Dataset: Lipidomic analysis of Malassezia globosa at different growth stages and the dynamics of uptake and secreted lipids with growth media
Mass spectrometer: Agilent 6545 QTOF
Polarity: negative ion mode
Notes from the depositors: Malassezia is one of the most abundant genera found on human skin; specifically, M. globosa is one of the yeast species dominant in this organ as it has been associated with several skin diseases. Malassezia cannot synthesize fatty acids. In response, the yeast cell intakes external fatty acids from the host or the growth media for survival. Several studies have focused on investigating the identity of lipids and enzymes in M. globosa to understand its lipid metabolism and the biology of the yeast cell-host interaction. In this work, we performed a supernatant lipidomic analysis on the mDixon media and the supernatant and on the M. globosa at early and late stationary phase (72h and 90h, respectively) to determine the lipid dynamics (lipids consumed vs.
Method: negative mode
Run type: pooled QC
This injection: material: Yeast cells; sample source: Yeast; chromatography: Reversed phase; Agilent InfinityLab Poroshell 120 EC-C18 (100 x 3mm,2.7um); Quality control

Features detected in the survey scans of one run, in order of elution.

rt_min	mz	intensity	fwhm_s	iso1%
17.37	218.928	2.0e3	9	-
17.38	217.036	1.2e3	3	-
17.39	1220.135	1.7e3	8	73
17.39	234.026	1.4e3	2	-
17.40	1217.136	2.0e3	8	118
17.45	1137.271	2.0e3	4	114
17.47	112.007	1.5e3	3	-
17.47	145.049	1.2e3	12	-
17.48	461.331	1.1e3	4	-
17.49	531.318	2.8e3	114	-
17.49	115.921	3.3e3	10	-
17.49	247.025	1.0e3	3	-
17.50	1089.128	1.8e3	5	48
17.50	1175.181	1.1e3	5	-
17.50	995.080	2.6e3	5	88
17.50	1177.180	1.5e3	4	75
17.50	129.001	1.1e3	4	-
17.52	1157.169	2.5e3	6	116
17.52	207.010	1.2e3	13	-
17.53	147.009	2.4e3	5	-
17.53	1176.180	1.4e3	6	-
17.54	177.001	1.1e3	10	-
17.55	472.316	1.2e3	7	-
17.55	505.316	1.1e3	3	-
17.55	255.234	1.1e3	5	-
17.57	982.990	1.9e3	34	-
17.57	462.313	1.2e3	20	-
17.58	246.028	1.2e3	4	-
17.59	1422.336	1.1e3	1	101
17.60	1342.320	1.4e3	4	-
17.60	1433.329	2.0e3	5	133
17.60	1366.322	1.4e3	4	54
17.60	1313.300	1.3e3	4	-
17.60	1361.320	1.2e3	2	-
17.60	1416.335	1.1e3	6	-
17.61	1364.323	2.1e3	5	-
17.62	1347.328	3.4e3	5	122
17.62	1322.331	2.8e3	4	90
17.62	1346.330	1.5e3	4	-
17.62	167.038	1.4e3	4	-
